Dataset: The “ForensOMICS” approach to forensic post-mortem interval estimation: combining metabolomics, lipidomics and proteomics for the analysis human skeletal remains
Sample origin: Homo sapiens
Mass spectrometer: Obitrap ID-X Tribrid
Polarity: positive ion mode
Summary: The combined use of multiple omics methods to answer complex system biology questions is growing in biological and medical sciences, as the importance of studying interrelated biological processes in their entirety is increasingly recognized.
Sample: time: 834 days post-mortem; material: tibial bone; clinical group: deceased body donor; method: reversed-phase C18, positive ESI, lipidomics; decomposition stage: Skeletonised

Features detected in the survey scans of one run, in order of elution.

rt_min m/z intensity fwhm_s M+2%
3.63 485.3545 2.6e5 4 -
3.63 451.3325 2.6e5 6 -
3.63 757.0357 2.6e5 3 -
3.63 492.3643 2.5e5 6 -
3.63 510.4367 5.4e5 4 -
3.63 552.4647 3.4e5 5 78
3.63 578.4137 2.3e5 21 -
3.71 360.3268 8.6e5 6 -
3.71 395.3639 6.6e5 5 -
3.71 423.3949 3.1e5 5 -
3.71 494.4424 2.8e5 10 -
3.71 392.3746 2.5e5 9 -
3.72 420.4057 6.8e5 4 -
3.73 375.3479 9.7e5 5 -
3.73 497.3536 4.0e5 4 -
3.74 489.5150 6.0e5 4 -
3.74 756.5347 5.9e5 5 -
3.74 576.4145 5.6e5 6 -
3.74 1004.6299 5.6e5 6 -
3.74 879.6116 5.5e5 8 -
3.74 620.4404 5.4e5 6 -
3.74 991.6445 5.1e5 5 -
3.74 532.3887 5.0e5 6 -
3.74 649.4498 4.9e5 5 -
3.74 1023.6160 4.9e5 3 -
3.74 519.3778 3.5e5 3 -
3.74 604.5046 3.5e5 3 -
3.74 922.6669 3.4e5 8 -
3.74 702.5010 3.3e5 4 -
3.74 572.4649 3.2e5 8 -
3.74 955.5676 3.2e5 2 -
3.74 700.5572 3.1e5 4 -
3.74 1022.6687 3.1e5 4 -
3.74 1184.8437 2.7e5 8 -
3.74 1097.7963 2.6e5 7 -
3.74 684.5627 2.6e5 4 -
3.74 437.2365 2.6e5 2 -
3.74 804.6053 2.6e5 5 -
3.74 923.6377 2.5e5 9 -
3.74 808.6522 2.5e5 3 -
3.74 633.4545 2.4e5 5 -
3.74 737.5023 2.3e5 6 -
3.75 977.6109 7.9e5 6 -
3.75 413.2673 5.2e5 6 -
3.75 381.2987 3.8e5 3 -
3.75 417.3463 3.3e5 4 -
3.75 499.3980 2.8e5 6 -
3.75 821.6017 2.7e5 5 -
3.75 1007.6218 2.5e5 3 -
3.77 411.2441 3.2e5 8 -
3.78 425.1534 3.4e5 4 -
3.78 443.2689 3.1e5 5 -
3.78 819.0303 3.0e5 4 -
3.79 1003.6270 5.6e5 9 -
3.79 356.2955 5.3e5 6 -
3.79 880.1135 5.2e5 8 -
3.79 516.4143 4.3e5 4 -
3.79 413.2884 4.2e5 5 -
3.79 1029.6028 3.5e5 5 -
3.79 1140.8181 3.4e5 7 -
3.79 795.5441 3.3e5 6 -
3.79 661.9592 3.2e5 4 -
3.79 500.1754 2.8e5 4 -
3.80 517.3716 1.1e6 6 -
3.80 663.4649 1.1e6 5 -
3.80 708.4628 1.1e6 4 -
3.80 730.4764 1.0e6 4 -
3.80 620.4106 9.9e5 3 -
3.80 418.3458 9.8e5 6 37
3.80 707.4920 9.4e5 5 -
3.80 686.4499 9.4e5 4 -
3.80 774.5021 9.3e5 3 -
3.80 619.4886 9.2e5 3 -
3.80 605.4236 9.1e5 3 -
3.80 651.5061 9.1e5 6 -
3.80 642.4240 8.9e5 3 -
3.80 664.4366 8.5e5 4 -
3.80 694.4459 8.3e5 3 -
3.80 602.4891 8.2e5 8 -
3.80 716.4585 8.0e5 2 -
3.80 672.4333 7.9e5 5 -
3.80 386.3429 7.8e5 4 -
3.80 385.2937 7.6e5 5 -
3.80 561.3977 7.5e5 6 -
3.80 796.5148 7.4e5 5 -
3.80 751.5179 7.3e5 5 -
3.80 617.4743 7.2e5 5 -
3.80 752.4885 7.2e5 4 -
3.80 628.4073 7.2e5 2 -
3.80 441.2983 7.0e5 4 -
3.80 1039.6424 6.7e5 3 -
3.80 397.3297 6.6e5 5 -
3.80 818.5283 6.4e5 5 -
3.80 503.3638 6.4e5 3 -
3.80 683.9721 6.3e5 3 -
3.80 782.4968 6.2e5 4 -
3.80 408.3248 6.0e5 5 -
3.80 1080.7972 5.9e5 6 -
3.80 501.3410 5.9e5 5 -
3.80 738.4719 5.8e5 4 -
3.80 843.5832 5.7e5 3 -
3.80 713.5186 5.7e5 5 -
3.80 650.4202 5.7e5 4 -
3.80 611.4496 5.6e5 3 -
3.80 760.4838 5.5e5 4 -
3.80 827.0250 5.5e5 3 -
3.80 901.6244 5.4e5 3 -
3.80 457.3144 5.4e5 5 -
3.80 839.5699 5.3e5 6 -
3.80 1036.7714 5.2e5 8 -
3.80 978.6141 5.1e5 6 -
3.80 501.3773 5.1e5 2 -
3.80 804.5097 5.0e5 5 -
3.80 487.3256 5.0e5 5 -
3.80 625.5307 5.0e5 3 -
3.80 693.4770 5.0e5 3 -
3.80 621.5053 4.9e5 6 -
3.80 840.5405 4.8e5 5 -
3.80 1008.7393 4.7e5 3 -
3.80 457.3511 4.5e5 5 -
3.80 382.3108 4.4e5 5 -
3.80 750.0112 4.4e5 5 -
3.80 1052.7662 4.4e5 8 -
3.80 858.6013 4.4e5 3 -
3.80 545.3665 4.4e5 5 -
3.80 920.6868 4.3e5 3 -
3.80 616.4910 4.0e5 4 -
3.80 399.2725 3.9e5 3 -
3.80 545.4026 3.9e5 2 -
3.80 388.3950 3.9e5 3 -
3.80 964.7141 3.8e5 8 -
3.80 443.2989 3.8e5 5 -
3.80 431.3619 3.7e5 5 -
3.80 416.3744 3.7e5 3 -
3.80 997.7003 3.6e5 4 -
3.80 413.3535 3.6e5 4 -
3.80 531.3523 3.6e5 6 -
3.80 906.5811 3.5e5 4 -
3.80 639.9463 3.5e5 2 -
3.80 372.3846 3.5e5 3 -
3.80 597.4489 3.4e5 5 -
3.80 471.3371 3.2e5 4 -
3.80 589.3922 3.2e5 5 -
3.80 413.3245 3.2e5 6 -
3.80 606.3946 3.2e5 3 -
3.80 949.7216 3.1e5 3 -
3.80 953.6744 3.1e5 5 -
3.80 620.9125 3.1e5 4 -
3.80 393.2107 3.1e5 5 -
3.80 1085.7528 3.1e5 5 -
3.80 813.6097 3.1e5 5 -
3.80 705.9857 3.0e5 5 -
3.80 629.4192 3.0e5 4 -
3.80 576.4970 2.9e5 5 -
3.80 1173.8044 2.9e5 5 -
3.80 599.4634 2.7e5 9 -
3.80 633.4190 2.7e5 4 -
3.80 369.2623 2.6e5 4 -
3.80 863.0563 2.5e5 6 -
3.80 355.2826 2.5e5 5 -
3.80 469.2328 2.5e5 4 -
3.80 493.3147 2.4e5 5 -
3.80 525.3461 2.4e5 5 -
3.80 660.5166 2.4e5 8 -
3.80 382.3690 2.4e5 5 -
3.80 739.5362 2.3e5 3 -
3.80 710.4091 2.2e5 4 -
3.81 668.5326 4.1e5 7 -
3.86 547.5201 3.8e5 6 -
3.86 517.3331 3.6e5 4 -
3.86 1045.5979 2.8e5 6 -
3.87 592.4611 7.5e5 6 -
3.87 367.3371 5.1e5 6 -
3.90 450.4162 9.1e5 7 -
3.90 495.3355 8.7e5 2 -
3.90 430.2622 7.9e5 2 -
3.90 682.5483 7.7e5 6 -
3.90 822.0723 7.5e5 2 -
3.90 924.1401 6.8e5 2 -
3.90 836.5890 6.5e5 5 -
3.90 1080.7976 6.5e5 5 -
3.90 902.1271 6.4e5 3 -
3.90 992.7465 6.4e5 7 -
3.90 1036.7736 6.2e5 4 -
3.90 1124.8235 6.2e5 5 -
3.90 820.5989 5.9e5 4 -
3.90 843.5838 5.6e5 5 -
3.90 713.5184 5.4e5 7 -
3.90 432.2594 5.1e5 2 -
3.90 1184.8458 4.9e5 6 -
3.90 964.7143 4.9e5 5 -
3.90 1040.6475 4.6e5 2 -
3.90 759.5386 4.6e5 3 -
3.90 511.3091 4.6e5 2 -
3.90 865.5952 4.6e5 5 -
3.90 501.3409 4.5e5 3 -
3.90 578.4142 4.5e5 5 -
3.90 1061.6297 4.4e5 5 -
3.90 760.5417 4.3e5 5 -
3.90 503.5309 4.2e5 2 -
3.90 1140.8189 3.9e5 5 -
3.90 888.1112 3.5e5 5 -
3.90 761.5473 3.5e5 5 -
3.90 545.3665 3.4e5 7 -
3.90 552.4836 3.1e5 6 -
3.90 968.1665 3.1e5 5 -
3.90 598.4530 3.1e5 6 -
3.90 822.5727 3.1e5 8 -
3.90 727.5260 3.0e5 7 -
3.90 922.6671 2.9e5 5 -
3.90 864.6253 2.9e5 6 -
3.90 877.6659 2.8e5 3 -
3.90 945.6513 2.8e5 6 -
3.90 717.5551 2.8e5 6 -
3.90 932.1377 2.8e5 5 -
3.90 754.5836 2.7e5 7 -
3.90 722.5795 2.6e5 7 -
3.90 859.1039 2.3e5 5 -
3.91 408.2803 6.3e5 6 -
3.91 1168.8504 5.3e5 5 -
3.91 1005.6633 4.6e5 5 -
3.91 709.5670 4.6e5 7 -
3.91 878.6409 4.4e5 5 -
3.91 692.5403 4.3e5 6 -
3.91 920.6882 4.2e5 5 -
3.91 410.2774 4.1e5 5 -
3.91 478.4471 3.6e5 5 -
3.91 880.6147 3.2e5 10 -
3.91 1096.7919 3.1e5 7 -
3.91 385.3588 3.1e5 5 -
3.91 1052.7669 3.1e5 4 -
3.91 905.6972 2.6e5 5 -
3.92 619.4393 9.9e5 3 -
3.92 575.4133 9.5e5 3 -
3.92 517.3714 8.0e5 5 -
3.92 561.3976 7.4e5 3 -
3.92 605.4243 6.4e5 3 -
3.92 516.3669 6.3e5 7 -
3.92 1027.6442 5.3e5 6 -
3.92 751.5182 4.4e5 3 -
3.92 649.4501 4.2e5 3 -
3.92 693.4761 3.8e5 4 -
3.92 401.3423 2.9e5 3 -
3.92 393.2107 2.8e5 5 -
3.92 679.4403 2.7e5 3 -
3.92 910.1246 2.2e5 7 -
3.93 708.5637 1.0e6 6 -
3.93 691.5366 7.9e5 7 -
3.93 518.4111 5.5e5 5 -
3.93 453.3384 3.4e5 5 -
3.93 510.4368 3.2e5 5 -
3.93 978.6134 2.5e5 8 -
3.94 625.5304 5.4e5 7 -
3.94 519.3781 4.2e5 3 -
3.94 640.5506 3.4e5 6 -
3.94 539.7191 2.6e5 2 -
3.94 651.4559 2.3e5 7 -
3.95 636.4870 8.8e5 7 -
3.95 503.3639 7.6e5 7 -
3.95 1029.5833 4.9e5 5 -
3.95 1008.6524 4.8e5 6 -
3.95 1000.5961 3.0e5 6 -
3.95 1022.6675 2.9e5 7 -
3.96 1081.5955 5.5e5 8 30
3.97 977.6108 3.6e5 8 -
3.98 1009.6556 3.5e5 8 -
3.98 473.3184 3.3e5 4 -
3.98 366.3165 2.4e5 6 -
3.98 612.5192 2.3e5 8 -
4.01 575.4128 9.2e5 3 -
4.01 752.5193 3.7e5 4 -
4.01 506.3396 3.6e5 5 -
4.01 1125.8264 3.2e5 4 -
4.01 1000.6788 2.2e5 4 -
4.02 489.3136 9.7e5 4 -
4.02 561.5353 9.3e5 5 -
4.02 531.3870 8.7e5 3 -
4.02 645.4952 8.2e5 4 -
4.02 430.4260 2.9e5 6 -
4.02 1053.6621 2.8e5 8 -
4.02 1009.7436 2.5e5 3 -
4.02 1023.6705 2.3e5 8 -
4.03 487.3611 1.1e6 3 -
4.03 513.4155 1.1e6 3 -
4.03 701.5189 8.6e5 6 -
4.03 443.3355 7.7e5 3 -
4.03 600.3948 7.5e5 6 -
4.03 429.3192 4.4e5 3 -
4.03 536.4888 3.4e5 3 -
4.03 352.3579 3.3e5 6 -
4.03 497.4251 3.2e5 5 -
4.03 779.0482 2.8e5 3 -
4.03 979.6210 2.7e5 3 -
4.03 484.4128 2.4e5 3 -
4.06 1002.6986 3.0e5 5 -
4.08 497.3532 1.0e6 6 -
4.08 597.7511 3.5e5 3 -
4.08 558.4055 3.1e5 6 -
4.08 448.8394 2.4e5 5 -
4.08 542.4108 2.3e5 3 -
4.09 513.3478 1.1e6 6 -
4.09 384.3269 4.1e5 5 -
4.10 505.3643 5.4e5 5 -
4.13 515.3633 1.1e6 6 -
4.13 727.5337 7.9e5 6 15
4.13 548.3934 7.7e5 5 -
4.13 560.4206 7.6e5 5 -
4.13 778.6416 5.1e5 6 -
4.13 563.7376 3.9e5 5 -
4.13 476.3294 3.6e5 5 -
4.13 638.9731 3.5e5 5 -
4.13 537.3450 3.3e5 6 -
4.13 598.4536 3.3e5 11 -
4.13 459.3030 3.3e5 5 -
4.13 931.6354 2.5e5 4 -
4.13 379.3620 2.4e5 2 -
4.16 977.7006 8.9e5 8 -
4.16 396.3480 4.6e5 6 -
4.19 994.7291 2.3e5 7 -
4.20 495.3378 4.2e5 4 -
4.20 510.4005 4.1e5 2 -
4.20 583.0761 4.0e5 3 -
4.20 476.3073 3.1e5 3 -
4.20 572.4629 3.0e5 5 -
4.20 480.4266 2.7e5 7 -
4.20 531.3874 2.6e5 7 -
4.20 536.4036 2.5e5 2 -
4.20 979.7044 2.3e5 7 -
4.20 473.3459 2.2e5 4 -
4.22 620.4921 4.9e5 11 -
4.24 1062.6996 8.2e5 6 31
4.24 1017.6420 6.8e5 8 25
4.24 1027.6240 6.0e5 6 18
4.25 1039.6242 4.5e5 6 -
4.28 1040.6272 3.2e5 6 -
4.30 800.0592 1.1e6 5 -
4.30 408.3692 1.0e6 5 -
4.30 624.5413 9.5e5 6 -
4.30 792.6571 9.5e5 5 -
4.30 858.1005 9.1e5 4 -
4.30 601.4717 8.8e5 6 -
4.30 540.4105 8.7e5 13 -
4.30 1022.7584 8.7e5 4 22
4.30 622.5407 8.2e5 4 -
4.30 672.4897 8.0e5 6 -
4.30 572.4329 7.9e5 3 -
4.30 557.4447 7.6e5 7 -
4.30 822.0720 7.5e5 5 -
4.30 778.5472 7.4e5 4 -
4.30 880.1132 7.1e5 5 -
4.30 999.6826 7.1e5 4 21
4.30 776.2321 6.8e5 6 59
4.30 843.5832 6.4e5 6 -
4.30 513.8890 6.1e5 6 -
4.30 614.4485 6.0e5 5 -
4.30 705.0125 6.0e5 6 -
4.30 660.9870 5.2e5 2 -
4.30 648.5412 5.1e5 5 -
4.30 1008.7401 5.1e5 6 -
4.30 804.2633 5.1e5 6 51
4.30 553.7254 5.1e5 3 -
4.30 524.3751 5.0e5 2 -
4.30 549.0626 5.0e5 6 -
4.30 923.6379 5.0e5 2 -
4.30 554.4262 5.0e5 2 -
4.30 832.6352 4.8e5 6 -
4.30 749.0383 4.8e5 5 -
4.30 499.3697 4.7e5 4 -
4.30 466.3747 4.6e5 6 -
4.30 578.4136 4.6e5 3 -
4.30 733.5510 4.3e5 5 -
4.30 453.3989 4.1e5 2 -
4.30 436.4005 4.1e5 2 -
4.30 563.7377 4.1e5 6 -
4.30 555.4887 4.1e5 5 -
4.30 612.4270 3.9e5 2 -
4.30 580.5149 3.8e5 5 -
4.30 534.3878 3.8e5 3 -
4.30 598.0851 3.8e5 2 -
4.30 580.4298 3.8e5 9 -
4.30 673.5286 3.8e5 8 -
4.30 793.0646 3.7e5 4 -
4.30 815.0770 3.6e5 6 -
4.30 524.4158 3.6e5 5 -
4.30 554.3924 3.6e5 4 -
4.30 788.6094 3.5e5 24 -
4.30 596.2231 3.5e5 3 -
4.30 637.1149 3.5e5 2 -
4.30 651.1213 3.5e5 4 -
4.30 585.4772 3.5e5 3 -
4.30 757.0356 3.5e5 2 -
4.30 443.3364 3.5e5 3 -
4.30 690.9976 3.4e5 2 -
4.30 945.6516 3.4e5 6 -
4.30 448.3383 3.4e5 4 -
4.30 771.0513 3.4e5 11 -
4.30 776.6250 3.3e5 5 -
4.30 887.6104 3.3e5 4 -
4.30 497.3891 3.2e5 6 -
4.30 642.4783 3.0e5 11 -
